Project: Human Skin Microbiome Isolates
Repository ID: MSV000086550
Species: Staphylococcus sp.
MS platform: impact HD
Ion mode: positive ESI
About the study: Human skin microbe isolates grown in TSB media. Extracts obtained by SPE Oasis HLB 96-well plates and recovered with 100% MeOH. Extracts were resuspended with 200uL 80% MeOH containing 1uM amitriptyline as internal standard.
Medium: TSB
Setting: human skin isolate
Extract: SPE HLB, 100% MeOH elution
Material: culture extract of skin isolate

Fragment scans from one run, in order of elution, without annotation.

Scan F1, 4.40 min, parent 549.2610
mz|INTENSITY
518.2427|0.033
518.7442|0.029
527.2485|0.091
527.7505|0.058
531.2524|0.027
531.7504|0.021
534.2553|0.038
534.7571|0.022
535.2623|0.059
535.7644|0.034
540.2562|0.153
540.7563|0.118
541.2571|0.057
549.2610|1.000

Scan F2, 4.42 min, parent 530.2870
mz|INTENSITY
70.0293|0.093
87.0225|0.123
136.0497|0.859
137.0531|0.093
199.0881|0.176
212.2188|1.000
213.2222|0.193
227.0857|0.277
233.0750|0.137
237.2053|0.122
250.1034|0.123
278.1001|0.173
314.1238|0.121
397.1664|0.115

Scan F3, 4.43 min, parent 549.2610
mz|INTENSITY
518.2426|0.039
518.7428|0.032
527.2480|0.102
527.7495|0.068
528.2515|0.024
531.2501|0.027
531.7480|0.024
534.2560|0.029
535.2622|0.067
535.7637|0.038
540.2556|0.148
540.7551|0.104
541.2551|0.050
549.2609|1.000

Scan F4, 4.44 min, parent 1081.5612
mz|INTENSITY
549.2614|0.458
549.7638|0.302
550.2643|0.108
550.7632|0.026
1023.4922|0.025
1025.5337|0.033
1026.5294|0.022
1042.5573|0.054
1043.5531|0.034
1053.4962|0.044
1054.5068|0.025
1059.5787|0.099
1060.5790|0.062
1081.5605|1.000

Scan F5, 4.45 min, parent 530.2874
mz|INTENSITY
87.0215|0.094
136.0496|0.882
199.0893|0.192
212.2193|1.000
213.2227|0.202
227.0858|0.282
233.0764|0.147
237.2042|0.113
250.1039|0.171
278.1017|0.170
296.1105|0.125
314.1234|0.122
397.1649|0.099
414.1945|0.084

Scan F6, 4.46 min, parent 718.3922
mz|INTENSITY
70.0299|0.231
102.0245|0.385
115.0574|0.746
136.0493|0.638
198.1041|0.197
226.1022|1.000
231.0811|0.242
240.2154|0.162
249.1439|0.161
356.2336|0.283
370.2522|0.284
549.2604|0.325
549.7626|0.323
718.3898|0.293

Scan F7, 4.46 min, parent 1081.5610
mz|INTENSITY
549.2598|0.298
549.7632|0.124
550.2633|0.065
550.7589|0.016
1023.4832|0.016
1024.4971|0.015
1025.5245|0.021
1042.5670|0.031
1043.5566|0.018
1053.4991|0.023
1054.5000|0.016
1059.5692|0.049
1060.5808|0.030
1081.5615|1.000

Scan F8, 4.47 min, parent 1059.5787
mz|INTENSITY
212.2193|0.099
227.0855|0.172
314.1230|0.094
782.4659|0.103
1007.5188|0.109
1023.5565|0.165
1024.5461|0.197
1025.5322|0.473
1026.5289|0.256
1041.5690|0.268
1042.5557|0.740
1043.5570|0.389
1044.5533|0.173
1059.5787|1.000

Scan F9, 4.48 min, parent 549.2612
mz|INTENSITY
518.2425|0.037
518.7422|0.056
527.2471|0.084
527.7515|0.065
528.2496|0.041
531.2504|0.043
534.2516|0.038
535.2619|0.070
535.7639|0.038
540.2552|0.142
540.7550|0.152
541.2582|0.058
547.3602|0.099
549.2609|1.000

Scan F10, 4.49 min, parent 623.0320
mz|INTENSITY
289.9314|0.055
331.9423|0.116
351.9505|0.080
393.9641|0.228
413.9707|0.133
415.9659|0.129
455.9823|0.189
457.9781|0.064
475.9891|0.221
477.9848|0.369
540.0036|1.000
541.0064|0.108
558.0143|0.334
623.0314|0.994

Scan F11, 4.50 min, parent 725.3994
mz|INTENSITY
70.0293|0.201
102.0242|0.488
115.0578|0.953
136.0496|0.905
198.1039|0.239
226.1014|1.000
231.0809|0.233
240.2162|0.395
342.2541|0.406
370.2499|0.722
389.1743|0.228
540.7681|0.315
716.8937|0.231
725.3997|0.546

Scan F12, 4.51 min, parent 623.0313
mz|INTENSITY
289.9305|0.064
331.9434|0.116
351.9515|0.092
393.9638|0.212
413.9707|0.150
415.9666|0.129
455.9828|0.208
457.9799|0.065
475.9892|0.229
477.9855|0.372
540.0041|1.000
541.0068|0.093
558.0154|0.317
623.0321|0.984

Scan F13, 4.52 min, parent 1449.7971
mz|INTENSITY
966.4656|0.090
967.4653|0.037
968.4708|0.018
1073.6011|0.026
1074.5948|0.024
1080.5400|0.029
1081.5447|0.021
1095.5795|0.042
1096.5754|0.029
1111.5370|0.036
1112.5481|0.021
1431.7844|0.016
1432.7786|0.025
1449.7970|1.000

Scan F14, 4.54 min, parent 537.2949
mz|INTENSITY
87.0223|0.109
136.0496|0.859
137.0528|0.085
199.0883|0.185
226.2361|1.000
227.0860|0.286
227.2391|0.188
233.0749|0.139
250.1023|0.121
261.0714|0.102
278.0998|0.172
296.1123|0.092
314.1230|0.106
397.1689|0.085

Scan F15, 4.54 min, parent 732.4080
mz|INTENSITY
70.0294|0.163
102.0248|0.271
115.0582|0.503
136.0494|0.354
198.1044|0.209
226.1013|1.000
231.0814|0.183
328.2394|0.197
356.2336|0.307
370.2511|0.187
389.1751|0.183
437.1868|0.177
554.7870|0.212
732.4104|0.264

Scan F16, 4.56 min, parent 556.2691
mz|INTENSITY
525.2499|0.050
525.7529|0.031
534.2578|0.102
534.7584|0.059
535.2576|0.023
538.2601|0.024
538.7551|0.022
541.2628|0.035
542.2708|0.060
542.7733|0.034
547.2640|0.163
547.7631|0.114
548.2645|0.051
556.2687|1.000

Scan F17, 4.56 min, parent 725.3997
mz|INTENSITY
102.0246|0.362
115.0575|0.686
136.0493|0.721
198.1039|0.208
226.1012|1.000
240.2168|0.271
342.2528|0.181
370.2496|0.373
384.2664|0.276
389.1743|0.161
437.1870|0.175
716.3928|0.171
716.8931|0.197
725.3971|0.407

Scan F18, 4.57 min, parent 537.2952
mz|INTENSITY
70.0296|0.099
87.0222|0.092
136.0497|1.000
137.0527|0.105
199.0873|0.155
226.2354|0.971
227.0848|0.251
227.2400|0.153
233.0749|0.197
250.1016|0.096
278.1000|0.162
296.1143|0.140
314.1230|0.098
407.2151|0.121

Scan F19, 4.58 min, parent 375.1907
mz|INTENSITY
154.9923|0.032
179.0312|0.082
195.0633|0.045
211.0602|0.177
287.0987|0.033
302.1221|0.065
319.1253|0.108
343.1628|0.574
344.1665|0.152
345.1624|0.042
358.1874|0.901
359.1903|0.248
360.1872|0.059
375.1906|1.000

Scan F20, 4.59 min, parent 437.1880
mz|INTENSITY
183.1250|0.022
211.1250|0.022
299.2460|0.030
303.1102|0.035
340.1515|0.021
397.1736|0.508
398.1766|0.146
399.1776|0.020
415.1834|0.099
416.1894|0.032
435.2669|0.039
437.1878|1.000

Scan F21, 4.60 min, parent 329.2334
mz|INTENSITY
133.0341|0.159
140.0228|0.104
167.0380|0.572
168.0407|0.700
185.0504|0.929
186.0536|1.000
187.0554|0.114
196.0380|0.119
213.0482|0.242
214.0509|0.433
214.1992|0.117
263.1223|0.158
280.1311|0.172
281.1342|0.909

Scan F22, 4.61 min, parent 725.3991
mz|INTENSITY
70.0289|0.168
102.0241|0.392
115.0578|0.681
136.0495|0.906
198.1049|0.162
226.1016|1.000
227.1034|0.183
231.0803|0.175
254.2323|0.319
356.2709|0.274
384.2661|0.490
389.1772|0.158
533.7629|0.220
725.3976|0.382

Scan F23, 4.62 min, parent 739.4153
mz|INTENSITY
102.0245|0.297
115.0578|0.651
136.0495|0.399
198.1043|0.237
226.1011|1.000
231.0804|0.205
240.2160|0.307
342.2538|0.304
370.2497|0.517
389.1750|0.208
554.7841|0.330
555.2867|0.290
730.9069|0.153
739.4145|0.344

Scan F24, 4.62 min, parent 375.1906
mz|INTENSITY
154.9919|0.054
179.0302|0.066
195.0632|0.035
211.0603|0.184
287.0953|0.030
302.1214|0.061
319.1253|0.097
343.1635|0.532
344.1664|0.123
358.1872|0.887
359.1903|0.264
360.1864|0.052
375.1906|1.000

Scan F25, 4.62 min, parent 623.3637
mz|INTENSITY
127.0120|0.065
289.9311|0.080
299.2461|0.251
331.9434|0.105
351.9513|0.074
393.9638|0.215
413.9705|0.125
415.9654|0.144
455.9830|0.204
475.9891|0.222
477.9860|0.403
540.0040|1.000
541.0061|0.111
558.0145|0.324

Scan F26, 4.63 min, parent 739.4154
mz|INTENSITY
70.0291|0.165
102.0239|0.322
115.0576|0.644
136.0493|0.414
198.1043|0.263
226.1013|1.000
231.0814|0.195
240.2158|0.301
342.2539|0.285
370.2501|0.491
389.1751|0.218
554.7866|0.291
555.2851|0.221
739.4149|0.304

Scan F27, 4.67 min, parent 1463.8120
mz|INTENSITY
966.4613|0.029
967.4649|0.015
968.4648|0.006
1463.8127|1.000

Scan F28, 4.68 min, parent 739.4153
mz|INTENSITY
102.0241|0.417
115.0575|0.733
136.0496|0.508
198.1045|0.177
226.1014|1.000
254.2335|0.249
356.2721|0.191
370.2509|0.197
384.2670|0.328
389.1759|0.168
543.2462|0.210
551.7606|0.217
644.0096|0.262
739.4120|0.323

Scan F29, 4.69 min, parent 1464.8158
mz|INTENSITY
115.0581|0.009
949.4352|0.015
950.4410|0.010
952.4498|0.023
966.4626|0.101
967.4658|0.055
968.4655|0.012
1080.5397|0.032
1081.5499|0.020
1436.8237|0.010
1445.8031|0.028
1446.7982|0.029
1447.8057|0.020
1464.8159|1.000

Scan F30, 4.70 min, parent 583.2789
mz|INTENSITY
441.3081|0.105
442.3098|0.031
485.2987|1.000
486.3010|0.420
487.3067|0.076
